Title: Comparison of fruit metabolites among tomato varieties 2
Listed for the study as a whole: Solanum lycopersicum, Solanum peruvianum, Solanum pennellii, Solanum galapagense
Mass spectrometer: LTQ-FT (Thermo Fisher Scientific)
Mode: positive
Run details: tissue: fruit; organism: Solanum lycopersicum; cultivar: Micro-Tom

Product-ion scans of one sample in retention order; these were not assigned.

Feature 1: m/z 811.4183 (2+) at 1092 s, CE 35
1222.5105 <7>; 1165.4885 <18>; 1164.5001 <7>; 1066.4712 <7>; 794.1022 <6>; 788.5367 <22>; 737.4651 <32>; 736.7960 <100>
728.0740 <6>; 722.9902 <18>; 680.9758 <15>; 680.2242 <46>; 666.9296 <6>; 666.1917 <11>

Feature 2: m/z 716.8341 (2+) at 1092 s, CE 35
1274.3870 <28>; 881.9467 <49>; 699.0126 <33>; 698.3233 <100>; 689.9183 <73>; 673.2250 <41>; 668.5506 <51>; 656.1525 <44>
636.2630 <31>; 619.3262 <43>; 618.4847 <42>; 555.4159 <100>; 523.1840 <27>; 393.2881 <27>

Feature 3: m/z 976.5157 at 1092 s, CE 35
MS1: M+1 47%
958.3669 <2>; 916.5488 <2>; 634.3690 <100>; 632.3113 <1>; 616.4355 <14>; 605.2263 <3>; 592.4473 <2>; 574.4412 <9>
557.3504 <1>

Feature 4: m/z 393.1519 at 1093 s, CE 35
375.2663 <3>; 289.3144 <2>; 272.2211 <2>; 254.2206 <2>; 172.0624 <100>; 126.0028 <2>; 122.1540 <3>

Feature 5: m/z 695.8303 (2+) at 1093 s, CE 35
1216.8868 <35>; 840.3823 <45>; 809.4405 <29>; 808.3145 <100>; 678.4133 <32>; 677.0459 <47>; 660.5342 <30>; 586.7310 <29>
581.6653 <49>; 549.1980 <31>; 533.3704 <36>; 503.4697 <31>; 447.0692 <66>; 443.8126 <33>

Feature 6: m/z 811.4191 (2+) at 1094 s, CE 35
1222.5743 <7>; 1166.5120 <4>; 1165.5200 <14>; 1164.4900 <5>; 1066.4570 <4>; 794.0685 <8>; 788.4781 <17>; 736.9339 <100>
723.5396 <5>; 722.7563 <9>; 680.9774 <11>; 680.2400 <37>; 667.0900 <4>; 666.2640 <7>

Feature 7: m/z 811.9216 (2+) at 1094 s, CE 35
1223.5326 <6>; 1166.5034 <15>; 1165.5599 <11>; 1067.4663 <6>; 794.4802 <8>; 793.7915 <6>; 789.0305 <24>; 737.4559 <100>
736.6301 <27>; 723.5522 <10>; 722.8423 <7>; 681.0604 <32>; 680.3275 <25>; 666.9836 <10>

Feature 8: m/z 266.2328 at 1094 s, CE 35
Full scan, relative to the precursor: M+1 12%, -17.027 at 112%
257.7267 <17>; 249.1145 <12>; 248.1677 <13>; 239.0304 <14>; 237.9753 <100>; 222.8411 <7>; 222.1000 <9>; 205.8587 <8>
202.9998 <9>; 202.0523 <54>; 195.1144 <17>; 174.1360 <9>; 166.0778 <8>; 119.1621 <8>

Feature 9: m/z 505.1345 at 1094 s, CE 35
493.9314 <12>; 487.2614 <100>; 469.0147 <20>; 411.3586 <15>; 408.3315 <19>; 397.7335 <16>; 376.0356 <49>; 347.2647 <17>
343.2697 <46>; 325.6604 <38>; 278.1556 <13>; 257.1326 <22>; 239.2763 <12>; 222.1655 <28>

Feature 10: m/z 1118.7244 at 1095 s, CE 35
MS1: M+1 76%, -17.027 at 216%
999.2959 <83>; 955.0546 <100>; 542.6012 <70>; 520.6047 <20>

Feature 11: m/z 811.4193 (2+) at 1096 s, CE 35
1222.4897 <8>; 1166.4814 <7>; 1165.5444 <18>; 1164.3962 <7>; 1066.4777 <7>; 794.0579 <6>; 788.5129 <24>; 737.4775 <38>
736.7762 <100>; 723.6353 <7>; 722.8484 <14>; 680.9715 <17>; 680.2522 <50>; 666.2015 <13>

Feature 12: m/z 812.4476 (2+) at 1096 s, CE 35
1166.5610 <12>; 1165.5247 <13>; 789.4012 <33>; 738.4633 <20>; 737.7401 <100>; 736.8983 <44>; 723.8898 <14>; 682.0164 <10>
681.1412 <46>; 680.3294 <20>; 667.4808 <12>; 666.6204 <11>; 632.3688 <48>; 572.3758 <10>

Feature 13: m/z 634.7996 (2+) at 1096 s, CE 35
625.4824 <10>; 617.1461 <100>; 616.2759 <78>; 603.1931 <9>; 566.8917 <11>; 535.8672 <39>; 503.2323 <16>; 496.2516 <9>
474.2460 <30>; 472.1276 <10>; 415.3165 <21>; 397.1522 <22>; 308.3668 <10>; 221.1768 <30>

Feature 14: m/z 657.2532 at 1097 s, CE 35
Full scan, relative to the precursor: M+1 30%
640.1871 <34>; 639.1991 <67>; 497.1556 <9>; 485.2620 <8>; 476.0730 <26>; 458.2021 <15>; 409.1164 <9>; 406.1581 <15>
397.1213 <10>; 362.0910 <100>; 360.1022 <14>; 296.1950 <25>; 261.0663 <53>; 247.1682 <9>

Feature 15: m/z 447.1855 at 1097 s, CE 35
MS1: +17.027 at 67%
437.8264 <54>; 432.3490 <42>; 429.1441 <100>; 428.3784 <21>; 418.2340 <15>; 411.1447 <27>; 403.2340 <42>; 389.2858 <33>
366.2462 <16>; 314.1279 <18>; 308.1115 <29>; 300.1051 <21>; 283.1958 <23>; 195.1823 <34>

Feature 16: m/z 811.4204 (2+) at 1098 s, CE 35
1222.5272 <5>; 1165.5149 <14>; 1164.6525 <9>; 1066.5311 <6>; 802.0654 <6>; 794.1129 <7>; 789.0159 <6>; 788.2858 <13>
737.0041 <100>; 736.3818 <16>; 723.0201 <15>; 680.5720 <48>; 679.9431 <13>; 666.2772 <11>

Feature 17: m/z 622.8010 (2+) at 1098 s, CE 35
671.1209 <11>; 605.1229 <83>; 604.2662 <100>; 591.3392 <11>; 587.2244 <70>; 569.3318 <17>; 568.6888 <18>; 551.3824 <15>
539.0772 <27>; 509.3386 <11>; 503.0258 <24>; 485.1382 <59>; 467.4064 <15>; 411.4207 <44>

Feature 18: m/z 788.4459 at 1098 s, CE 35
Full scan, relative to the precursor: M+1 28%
770.9412 <5>; 770.3370 <100>; 759.4637 <2>; 752.5105 <12>; 727.5931 <3>; 690.3433 <2>; 660.9276 <2>; 653.4974 <1>
626.2669 <7>; 581.8775 <2>; 528.3791 <2>; 497.0551 <5>; 464.1586 <3>; 461.5574 <3>

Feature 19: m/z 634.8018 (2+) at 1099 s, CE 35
692.5369 <5>; 625.2306 <4>; 617.5052 <20>; 616.3694 <100>; 603.1116 <6>; 574.5475 <10>; 535.7740 <7>; 473.4656 <6>
423.3737 <7>; 415.2424 <13>; 397.1433 <8>; 395.2395 <4>; 255.2438 <4>; 221.1509 <10>

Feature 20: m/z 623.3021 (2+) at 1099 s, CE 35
806.1414 <14>; 605.0649 <100>; 591.3400 <8>; 587.0700 <92>; 579.3588 <11>; 569.0183 <10>; 558.7840 <8>; 551.0791 <10>
542.2515 <12>; 539.0750 <14>; 527.3044 <10>; 503.0496 <17>; 485.1243 <76>; 411.0643 <47>

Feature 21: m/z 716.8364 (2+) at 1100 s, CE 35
1100.6375 <51>; 1071.1108 <51>; 845.0633 <52>; 770.9028 <100>; 699.4860 <69>; 698.3578 <90>; 686.4072 <50>; 650.0385 <40>
587.1586 <52>; 555.5105 <50>; 550.7803 <87>; 529.4180 <52>; 525.7100 <61>; 374.1600 <52>

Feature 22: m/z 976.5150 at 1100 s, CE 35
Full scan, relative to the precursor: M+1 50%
958.3757 <2>; 916.3820 <12>; 814.4390 <2>; 754.3810 <2>; 652.3193 <4>; 634.4190 <100>; 616.4713 <21>; 605.1830 <23>
592.4319 <3>; 575.2221 <2>; 574.3431 <84>; 557.2573 <11>; 545.0126 <2>; 435.2278 <6>

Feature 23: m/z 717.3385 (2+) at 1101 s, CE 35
1247.2284 <31>; 972.6706 <20>; 945.0242 <15>; 787.9263 <36>; 772.4444 <17>; 700.5177 <14>; 699.0369 <100>; 642.6125 <17>
618.5132 <16>; 617.7910 <17>; 595.3560 <16>; 555.3683 <18>; 454.0179 <37>; 348.1468 <13>

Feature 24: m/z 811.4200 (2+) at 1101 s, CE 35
1222.5275 <9>; 1166.5122 <6>; 1165.4572 <17>; 1164.4238 <7>; 1066.3762 <7>; 794.0201 <8>; 788.4874 <24>; 737.4826 <36>
736.7646 <100>; 728.1701 <9>; 722.9419 <17>; 680.9115 <22>; 680.2250 <51>; 666.1577 <16>

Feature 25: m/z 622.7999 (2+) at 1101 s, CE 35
605.1171 <61>; 604.2198 <100>; 591.4461 <19>; 586.2772 <10>; 567.9780 <36>; 558.5463 <12>; 557.1130 <11>; 537.7104 <10>
527.1453 <19>; 524.2029 <11>; 485.2017 <28>; 460.1599 <18>; 411.0574 <72>; 379.1288 <15>

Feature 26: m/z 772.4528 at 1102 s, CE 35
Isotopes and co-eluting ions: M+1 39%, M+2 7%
754.4370 <100>; 592.4375 <20>; 435.2003 <1>

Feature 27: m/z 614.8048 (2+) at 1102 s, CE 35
597.2853 <7>; 596.3598 <14>; 450.3058 <3>; 449.2543 <8>; 448.1744 <4>; 434.8601 <65>; 433.5469 <2>; 417.0462 <4>
376.3153 <2>; 352.0959 <3>; 308.2104 <2>; 290.2217 <2>; 273.1461 <100>; 239.0971 <2>

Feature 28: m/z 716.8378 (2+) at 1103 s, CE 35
1108.9495 <3>; 1089.5540 <4>; 699.0083 <20>; 698.3554 <100>; 641.4333 <5>; 635.8481 <3>; 626.1403 <18>; 617.2447 <11>
554.6265 <4>; 545.7393 <5>; 545.1021 <6>; 536.9111 <6>; 536.3060 <21>; 481.0434 <4>

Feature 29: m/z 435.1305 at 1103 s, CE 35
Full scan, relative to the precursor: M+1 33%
427.4332 <3>; 417.1574 <24>; 399.2831 <6>; 394.0155 <3>; 389.3011 <4>; 385.3780 <5>; 359.1223 <2>; 356.3231 <3>
314.2059 <3>; 285.1283 <3>; 273.2048 <100>; 255.2326 <40>; 216.7729 <3>; 161.1855 <2>

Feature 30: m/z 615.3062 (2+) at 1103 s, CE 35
703.6420 <36>; 597.2513 <89>; 574.4371 <21>; 544.3779 <28>; 490.8231 <21>; 453.0521 <37>; 450.2876 <46>; 435.7852 <41>
434.9337 <19>; 403.3286 <16>; 291.3298 <26>; 290.0545 <22>; 274.2010 <76>; 273.0818 <100>

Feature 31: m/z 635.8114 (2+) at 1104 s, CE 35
776.7945 <36>; 618.3620 <22>; 617.4177 <100>; 616.8127 <15>; 599.0201 <15>; 581.0176 <23>; 575.2133 <71>; 545.4619 <15>
474.2183 <16>; 423.2942 <39>; 387.2152 <59>; 369.2062 <26>; 225.1535 <24>; 221.1612 <14>

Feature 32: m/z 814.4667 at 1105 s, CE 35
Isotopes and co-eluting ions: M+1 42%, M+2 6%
754.4203 <3>; 652.3769 <2>; 634.3129 <100>; 616.3446 <2>; 605.1995 <6>; 574.3509 <27>; 557.2863 <3>; 472.4219 <1>

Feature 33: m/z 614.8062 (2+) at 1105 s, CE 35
700.3356 <7>; 597.0679 <11>; 596.3153 <66>; 579.0410 <9>; 494.9718 <8>; 481.3094 <7>; 452.2164 <15>; 449.2043 <100>
448.1403 <13>; 434.7148 <31>; 420.2048 <7>; 352.0511 <13>; 290.2819 <13>; 273.1709 <53>

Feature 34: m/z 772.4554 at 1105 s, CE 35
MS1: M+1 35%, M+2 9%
754.3818 <100>; 592.4173 <20>; 435.3265 <1>

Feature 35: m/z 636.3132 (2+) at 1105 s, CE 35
777.4458 <27>; 771.0775 <14>; 618.4708 <100>; 617.4757 <73>; 581.9193 <52>; 576.3787 <27>; 545.9052 <10>; 474.1619 <12>
423.4302 <15>; 388.4405 <26>; 387.7135 <21>; 377.7650 <23>; 334.2151 <11>; 225.3728 <10>

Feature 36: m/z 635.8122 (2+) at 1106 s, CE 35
776.5664 <6>; 626.4114 <6>; 618.3470 <22>; 617.3094 <100>; 603.3398 <4>; 575.4464 <64>; 574.7401 <12>; 423.3976 <11>
397.2879 <8>; 387.2144 <19>; 369.1281 <8>; 256.2353 <7>; 225.2458 <8>; 221.0839 <7>

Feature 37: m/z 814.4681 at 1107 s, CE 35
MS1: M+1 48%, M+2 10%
754.4442 <3>; 652.2994 <2>; 634.3502 <100>; 616.3929 <2>; 605.2026 <7>; 574.3350 <25>; 557.3099 <2>; 435.2404 <2>

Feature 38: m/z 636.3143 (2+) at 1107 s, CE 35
777.4238 <9>; 618.3154 <100>; 617.4625 <29>; 594.9654 <14>; 590.3166 <7>; 582.1074 <19>; 576.4461 <15>; 575.3328 <11>
550.5904 <7>; 424.1840 <8>; 423.2561 <7>; 396.6794 <7>; 388.2224 <9>; 225.1246 <7>

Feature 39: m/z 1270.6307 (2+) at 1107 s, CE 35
1252.4272 <1>; 1210.4127 <2>; 1090.4285 <100>; 1072.5436 <3>

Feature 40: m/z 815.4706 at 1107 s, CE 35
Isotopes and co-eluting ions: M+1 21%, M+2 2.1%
755.3019 <3>; 653.4058 <2>; 635.4667 <100>; 634.5383 <28>; 617.5187 <2>; 606.2764 <6>; 605.3981 <2>; 593.4698 <2>
575.3978 <14>; 574.4036 <5>; 558.3195 <1>

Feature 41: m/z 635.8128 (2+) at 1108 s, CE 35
771.0474 <4>; 626.3875 <6>; 618.4748 <9>; 617.3762 <100>; 575.3477 <20>; 545.4483 <3>; 536.2493 <16>; 474.2979 <4>
473.0457 <4>; 423.2793 <3>; 415.2969 <3>; 397.0128 <5>; 387.2234 <5>; 221.1941 <4>

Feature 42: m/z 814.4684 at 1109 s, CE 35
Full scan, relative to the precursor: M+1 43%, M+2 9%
796.4201 <1>; 754.4137 <3>; 652.2923 <1>; 634.3464 <100>; 616.4626 <3>; 605.1627 <8>; 592.4520 <1>; 574.3776 <28>
557.3633 <3>

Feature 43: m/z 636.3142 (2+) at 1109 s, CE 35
777.0710 <9>; 772.5517 <8>; 652.1509 <11>; 626.9352 <10>; 618.4908 <56>; 617.8170 <100>; 617.2095 <14>; 607.3572 <10>
582.0780 <11>; 576.5031 <12>; 569.9282 <13>; 550.4592 <8>; 536.6452 <57>; 424.1138 <13>

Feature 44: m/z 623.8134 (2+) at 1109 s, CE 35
608.5203 <10>; 606.2775 <28>; 605.2729 <61>; 594.8141 <10>; 591.1255 <32>; 551.4316 <9>; 461.0525 <13>; 436.1546 <15>
427.2240 <12>; 412.2678 <21>; 411.3569 <100>; 379.1893 <10>; 195.2885 <13>; 189.2699 <16>

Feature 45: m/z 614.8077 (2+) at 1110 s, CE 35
735.3436 <10>; 596.3747 <36>; 578.1249 <12>; 552.6342 <10>; 522.4502 <14>; 483.4402 <10>; 452.3466 <12>; 449.1512 <100>
448.1573 <32>; 443.3693 <14>; 429.1766 <12>; 399.2540 <9>; 273.2295 <10>; 272.2699 <10>

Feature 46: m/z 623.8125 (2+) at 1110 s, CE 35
606.3294 <52>; 605.2343 <67>; 592.5748 <9>; 591.1234 <21>; 577.5483 <9>; 447.5807 <8>; 443.2132 <29>; 436.2172 <13>
412.5422 <12>; 411.2835 <100>; 393.0188 <11>; 379.5342 <10>; 250.2441 <12>; 177.2330 <9>

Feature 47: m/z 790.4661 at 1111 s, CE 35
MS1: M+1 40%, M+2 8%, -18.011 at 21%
772.4203 <100>; 754.3259 <5>; 746.7783 <1>; 533.2366 <1>; 465.4490 <4>; 308.0114 <1>

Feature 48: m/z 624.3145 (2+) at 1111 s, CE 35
771.6630 <2>; 607.3646 <3>; 606.3510 <100>; 592.4387 <3>; 558.7978 <4>; 543.7842 <3>; 495.0239 <2>; 462.1866 <2>
444.2310 <2>; 436.2139 <3>; 412.3770 <2>; 376.2355 <4>; 273.3687 <2>; 189.1175 <3>

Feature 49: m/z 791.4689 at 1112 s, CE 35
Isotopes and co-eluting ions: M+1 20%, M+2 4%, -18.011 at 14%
773.3076 <100>; 772.2596 <5>; 756.6415 <1>; 755.6478 <2>; 754.9548 <3>; 732.0500 <2>; 724.4326 <2>; 626.5137 <3>
593.1566 <2>; 567.9521 <2>; 402.1746 <1>

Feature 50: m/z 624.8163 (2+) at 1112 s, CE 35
1210.4976 <1>; 607.3026 <30>; 606.3812 <100>; 593.3924 <4>; 558.9168 <2>; 554.3021 <1>; 544.2001 <1>; 495.2906 <1>
415.1879 <1>; 413.1582 <17>; 395.3469 <3>; 381.3173 <3>; 194.9184 <1>; 189.1552 <1>

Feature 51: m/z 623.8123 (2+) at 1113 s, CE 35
862.0049 <21>; 611.7751 <14>; 606.2999 <100>; 605.2527 <79>; 591.1603 <15>; 462.2913 <36>; 461.4289 <15>; 460.8196 <13>
453.3550 <15>; 436.2413 <20>; 412.2413 <26>; 411.1857 <86>; 379.2955 <19>; 189.2055 <14>

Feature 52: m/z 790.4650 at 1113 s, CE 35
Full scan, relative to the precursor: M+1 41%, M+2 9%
772.3218 <100>; 754.3952 <5>

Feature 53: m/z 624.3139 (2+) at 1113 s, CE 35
607.3644 <5>; 606.3741 <100>; 588.4260 <2>; 495.1410 <2>; 472.4536 <1>; 462.7043 <1>; 462.0333 <4>; 449.7361 <1>
448.1426 <1>; 436.0530 <2>; 412.4142 <3>; 411.3505 <2>; 395.0642 <1>; 189.1321 <3>

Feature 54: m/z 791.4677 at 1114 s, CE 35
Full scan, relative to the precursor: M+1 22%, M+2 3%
773.3085 <100>; 755.4866 <5>; 724.5324 <2>; 717.8899 <2>; 663.9297 <1>; 646.6454 <2>; 643.2913 <1>; 465.2067 <2>
459.4917 <1>; 301.3201 <1>

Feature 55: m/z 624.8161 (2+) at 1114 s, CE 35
608.2193 <3>; 607.3478 <52>; 606.3045 <100>; 593.2825 <8>; 588.2885 <4>; 578.5954 <4>; 462.3284 <5>; 450.3634 <3>
415.2350 <4>; 413.2574 <36>; 412.3189 <2>; 395.2831 <7>; 381.2667 <6>; 195.1873 <2>

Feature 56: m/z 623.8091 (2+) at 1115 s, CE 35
670.1889 <26>; 613.3389 <34>; 609.7334 <28>; 606.2905 <100>; 605.3224 <81>; 563.6467 <27>; 520.0091 <38>; 501.5967 <26>
462.1674 <52>; 461.1658 <49>; 436.1752 <41>; 413.8916 <32>; 412.3287 <41>; 411.3458 <75>

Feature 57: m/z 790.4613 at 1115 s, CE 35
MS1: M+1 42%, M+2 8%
772.2791 <100>; 754.4186 <5>; 728.8605 <1>; 659.7183 <1>; 402.1959 <2>

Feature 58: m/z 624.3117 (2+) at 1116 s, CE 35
770.8522 <5>; 615.5851 <7>; 607.2555 <18>; 606.2916 <100>; 592.1468 <4>; 519.5029 <5>; 495.3628 <4>; 477.2373 <4>
462.3162 <5>; 450.2032 <3>; 436.1848 <4>; 413.3939 <7>; 412.2870 <8>; 396.6192 <4>

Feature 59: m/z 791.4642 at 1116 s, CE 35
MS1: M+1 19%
773.3110 <100>; 755.4072 <3>; 752.8858 <4>; 747.1110 <2>; 746.2587 <2>; 702.5844 <5>; 644.8531 <3>; 614.3654 <3>
483.1141 <2>; 481.0303 <3>; 419.0331 <3>; 387.2043 <2>; 356.8386 <2>; 335.0278 <1>

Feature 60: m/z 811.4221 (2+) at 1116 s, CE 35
1222.5383 <5>; 1166.4902 <3>; 1165.5975 <14>; 1164.6505 <7>; 1066.5420 <6>; 995.3531 <4>; 793.6396 <7>; 788.4863 <23>
738.0164 <4>; 736.9531 <100>; 728.1041 <5>; 722.7908 <11>; 680.4448 <51>; 666.2101 <7>

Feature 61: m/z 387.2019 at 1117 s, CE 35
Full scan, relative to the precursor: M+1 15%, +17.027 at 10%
370.1581 <2>; 369.1400 <100>; 367.7350 <4>; 351.0396 <46>; 340.1021 <4>; 333.2114 <6>; 306.1968 <5>; 242.9758 <4>
224.9957 <71>; 207.1001 <72>; 189.0871 <10>; 167.1276 <3>; 149.1303 <6>; 137.0980 <2>

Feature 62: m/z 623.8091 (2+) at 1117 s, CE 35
606.3797 <100>; 605.2442 <58>; 591.3265 <24>; 587.1298 <25>; 563.4831 <29>; 551.2191 <18>; 519.3242 <25>; 495.1329 <25>
477.1359 <21>; 436.1964 <21>; 412.1556 <35>; 411.3811 <58>; 376.0823 <19>; 189.1470 <35>

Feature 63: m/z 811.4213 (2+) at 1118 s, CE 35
1222.5159 <9>; 1166.5229 <6>; 1165.5293 <21>; 1164.5659 <11>; 1066.4735 <8>; 793.6471 <12>; 788.5350 <24>; 737.4625 <38>
736.7787 <100>; 722.8072 <14>; 680.9561 <17>; 680.2292 <51>; 666.9808 <6>; 666.2099 <15>

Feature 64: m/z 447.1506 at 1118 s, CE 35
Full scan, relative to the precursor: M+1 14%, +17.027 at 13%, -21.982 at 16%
430.4239 <40>; 428.9047 <100>; 381.2305 <23>; 377.3509 <17>; 373.4007 <20>; 371.1289 <13>; 366.3148 <24>; 360.4140 <10>
335.1323 <12>; 301.0372 <14>; 285.1990 <33>; 283.3110 <10>; 271.2663 <21>; 199.1876 <11>

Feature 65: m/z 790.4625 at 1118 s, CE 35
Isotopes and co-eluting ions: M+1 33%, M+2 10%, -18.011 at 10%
773.0281 <1>; 772.3096 <100>; 754.4424 <4>; 728.4395 <2>; 628.2065 <2>

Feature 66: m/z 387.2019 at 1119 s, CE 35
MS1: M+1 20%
369.0911 <80>; 368.1136 <12>; 351.1540 <18>; 297.9901 <5>; 297.1017 <3>; 280.1426 <3>; 276.9261 <3>; 224.8372 <91>
207.1989 <100>; 189.2099 <22>; 179.1998 <4>; 165.0963 <10>; 161.1367 <11>; 149.0818 <12>

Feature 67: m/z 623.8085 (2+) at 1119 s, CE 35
699.8638 <11>; 606.2850 <100>; 605.3489 <32>; 591.5102 <10>; 525.3080 <9>; 495.2156 <16>; 444.2360 <10>; 427.3618 <11>
412.3088 <12>; 411.3514 <38>; 376.1797 <30>; 256.0302 <15>; 195.2600 <9>; 189.2387 <15>

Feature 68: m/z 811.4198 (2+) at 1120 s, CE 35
1222.5015 <9>; 1166.5049 <5>; 1165.4985 <16>; 1164.5216 <9>; 1066.4111 <6>; 794.0223 <7>; 788.4824 <19>; 737.4742 <30>
736.7813 <100>; 727.9908 <6>; 723.0349 <13>; 680.8786 <9>; 680.2140 <52>; 666.2263 <16>

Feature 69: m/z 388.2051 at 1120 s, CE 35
371.2785 <84>; 369.9323 <100>; 360.2596 <7>; 352.3236 <11>; 334.2165 <9>; 288.2041 <7>; 275.2864 <7>; 267.0446 <8>
226.1270 <27>; 224.9027 <16>; 208.0983 <50>; 207.1445 <41>; 194.2129 <7>; 162.0676 <11>

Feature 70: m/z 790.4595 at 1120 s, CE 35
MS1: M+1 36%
772.4074 <100>; 754.4694 <4>; 708.1948 <2>; 550.0511 <1>

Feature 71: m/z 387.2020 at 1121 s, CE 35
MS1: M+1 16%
369.1700 <37>; 368.3002 <14>; 358.9096 <2>; 355.1833 <3>; 351.2427 <9>; 331.6959 <2>; 298.2700 <3>; 254.1578 <2>
246.1838 <3>; 225.0037 <36>; 223.9375 <2>; 207.0700 <100>; 179.2205 <2>; 151.1481 <2>

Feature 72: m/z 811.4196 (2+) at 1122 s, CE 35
1222.5249 <6>; 1166.5448 <5>; 1165.5522 <13>; 1164.5177 <7>; 1066.4806 <6>; 793.5078 <8>; 788.5154 <17>; 737.9326 <4>
736.9034 <100>; 727.9691 <5>; 722.9733 <15>; 680.3292 <46>; 666.5992 <9>; 665.9733 <4>

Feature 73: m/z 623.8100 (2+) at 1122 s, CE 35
759.0052 <3>; 614.8317 <2>; 606.2849 <100>; 605.3036 <11>; 588.2094 <2>; 538.2171 <2>; 502.0970 <2>; 495.3318 <4>
461.8399 <2>; 460.9865 <4>; 436.1522 <3>; 411.2498 <9>; 376.1831 <13>; 255.7738 <8>

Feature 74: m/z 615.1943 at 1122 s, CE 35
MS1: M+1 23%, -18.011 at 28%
596.9748 <100>; 579.0983 <96>; 561.0184 <13>; 543.1307 <14>; 531.0557 <6>; 513.0905 <2>; 501.1484 <5>; 495.0148 <11>
477.0712 <28>; 459.0946 <1>; 453.1351 <1>; 447.1981 <3>; 435.0172 <2>; 375.1117 <1>

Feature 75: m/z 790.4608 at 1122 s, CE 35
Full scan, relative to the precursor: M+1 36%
773.0778 <2>; 772.3602 <100>; 754.2939 <5>; 746.5551 <2>; 709.1305 <1>; 664.2853 <1>; 643.2404 <1>; 611.9937 <2>
558.5598 <1>; 552.0822 <1>; 521.2623 <2>; 504.3174 <1>; 475.0961 <2>; 395.1196 <1>

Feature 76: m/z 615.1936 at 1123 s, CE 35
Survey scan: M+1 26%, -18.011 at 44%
596.9901 <100>; 579.0315 <95>; 561.0327 <11>; 543.0977 <14>; 531.1760 <3>; 530.5550 <1>; 525.1005 <1>; 501.1749 <3>
494.9799 <14>; 477.0268 <24>; 465.0370 <1>; 459.0697 <2>; 447.0844 <2>; 435.1188 <3>

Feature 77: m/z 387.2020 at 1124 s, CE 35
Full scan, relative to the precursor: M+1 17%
378.3095 <16>; 368.9649 <91>; 359.0457 <19>; 357.3453 <10>; 354.9381 <11>; 351.1678 <14>; 322.6915 <7>; 309.0298 <34>
243.7511 <9>; 224.9237 <71>; 207.0866 <100>; 190.9421 <7>; 189.1711 <8>; 161.1253 <6>

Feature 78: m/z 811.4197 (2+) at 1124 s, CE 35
1222.5002 <8>; 1166.5933 <5>; 1165.5184 <18>; 1164.5865 <7>; 1066.4292 <6>; 793.4713 <7>; 789.0005 <9>; 788.3387 <15>
737.5729 <33>; 736.7556 <100>; 722.8219 <9>; 680.4577 <49>; 679.8421 <10>; 666.2319 <14>

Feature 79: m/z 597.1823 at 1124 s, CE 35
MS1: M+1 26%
579.1606 <5>; 578.3691 <3>; 435.0073 <100>; 419.1790 <4>; 417.0621 <63>; 399.1609 <11>; 381.0488 <13>; 368.9936 <6>
339.3035 <11>; 315.1812 <17>; 309.0719 <4>; 308.0851 <7>; 297.1984 <3>; 285.1331 <4>

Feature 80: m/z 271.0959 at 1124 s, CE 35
253.1761 <2>; 240.0912 <3>; 225.0364 <100>; 212.0635 <2>; 194.1223 <3>; 179.1565 <1>

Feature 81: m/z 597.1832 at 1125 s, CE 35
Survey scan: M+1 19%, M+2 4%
579.0959 <8>; 578.4676 <2>; 434.9295 <100>; 417.1412 <60>; 399.0516 <16>; 381.1129 <12>; 369.0612 <7>; 339.2159 <10>
315.1119 <14>; 309.1527 <4>; 308.1128 <5>; 297.1478 <4>; 285.1315 <3>; 195.0593 <2>

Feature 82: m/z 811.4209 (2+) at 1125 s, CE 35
1222.4895 <7>; 1166.4861 <6>; 1165.4637 <18>; 1164.4565 <7>; 1066.5327 <9>; 793.7099 <11>; 788.5023 <24>; 737.0583 <100>
736.4261 <24>; 728.0499 <6>; 722.9465 <18>; 680.9339 <17>; 680.2620 <46>; 666.6019 <12>

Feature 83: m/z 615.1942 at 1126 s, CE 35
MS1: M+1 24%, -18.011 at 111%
597.0295 <100>; 579.0208 <88>; 561.0920 <11>; 543.0140 <11>; 531.0208 <5>; 525.1675 <2>; 501.1456 <4>; 495.0782 <14>
477.1023 <24>; 459.0076 <2>; 453.1191 <3>; 449.2947 <2>; 447.2094 <3>; 435.0318 <4>

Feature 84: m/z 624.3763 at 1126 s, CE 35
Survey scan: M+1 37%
606.3716 <100>

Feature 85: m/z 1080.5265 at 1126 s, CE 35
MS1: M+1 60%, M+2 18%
1062.3804 <100>; 948.3774 <13>; 930.4772 <35>; 918.4388 <7>; 900.3781 <10>; 786.3657 <3>; 768.4769 <6>; 738.5244 <3>
624.4222 <9>; 606.4076 <45>; 588.3062 <2>; 462.3774 <12>; 444.2893 <81>; 426.3932 <9>

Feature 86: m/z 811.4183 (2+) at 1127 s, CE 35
1222.5140 <8>; 1166.5276 <6>; 1165.5098 <15>; 1164.5818 <7>; 1066.5658 <8>; 793.8144 <5>; 788.5091 <23>; 737.4863 <35>
736.7893 <100>; 728.6286 <5>; 723.0290 <17>; 681.0281 <11>; 680.2665 <50>; 666.4842 <13>

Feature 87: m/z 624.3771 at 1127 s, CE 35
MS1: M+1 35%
606.3649 <100>

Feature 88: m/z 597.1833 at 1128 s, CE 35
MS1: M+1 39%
578.7880 <5>; 434.9199 <100>; 419.1827 <3>; 417.0455 <50>; 398.9981 <14>; 381.0919 <10>; 369.0596 <6>; 339.2088 <9>
315.1986 <12>; 309.1429 <3>; 308.0486 <4>; 297.1683 <5>; 285.1335 <3>; 273.2069 <3>

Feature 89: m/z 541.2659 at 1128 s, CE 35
529.4539 <8>; 525.8598 <29>; 523.1904 <5>; 520.0854 <4>; 510.6183 <4>; 509.7869 <60>; 497.9586 <36>; 491.4282 <100>
489.1458 <5>; 483.9925 <7>; 482.1929 <12>; 456.0569 <12>; 406.7894 <5>; 396.1458 <4>

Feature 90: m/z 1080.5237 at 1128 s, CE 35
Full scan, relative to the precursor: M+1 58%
1062.4388 <100>; 948.4512 <9>; 930.3826 <27>; 918.4102 <2>; 900.3179 <9>; 786.4532 <2>; 768.4336 <5>; 624.3988 <8>
606.3359 <31>; 588.3264 <3>; 570.1923 <2>; 462.3389 <7>; 444.4072 <64>; 426.4163 <5>

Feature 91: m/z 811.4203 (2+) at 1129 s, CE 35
1222.4956 <8>; 1166.6147 <7>; 1165.5291 <21>; 1164.5323 <10>; 1066.5359 <8>; 793.6546 <12>; 788.5529 <26>; 737.4491 <41>
736.8111 <100>; 722.7966 <13>; 680.9639 <17>; 680.2393 <62>; 666.9861 <7>; 666.2585 <12>
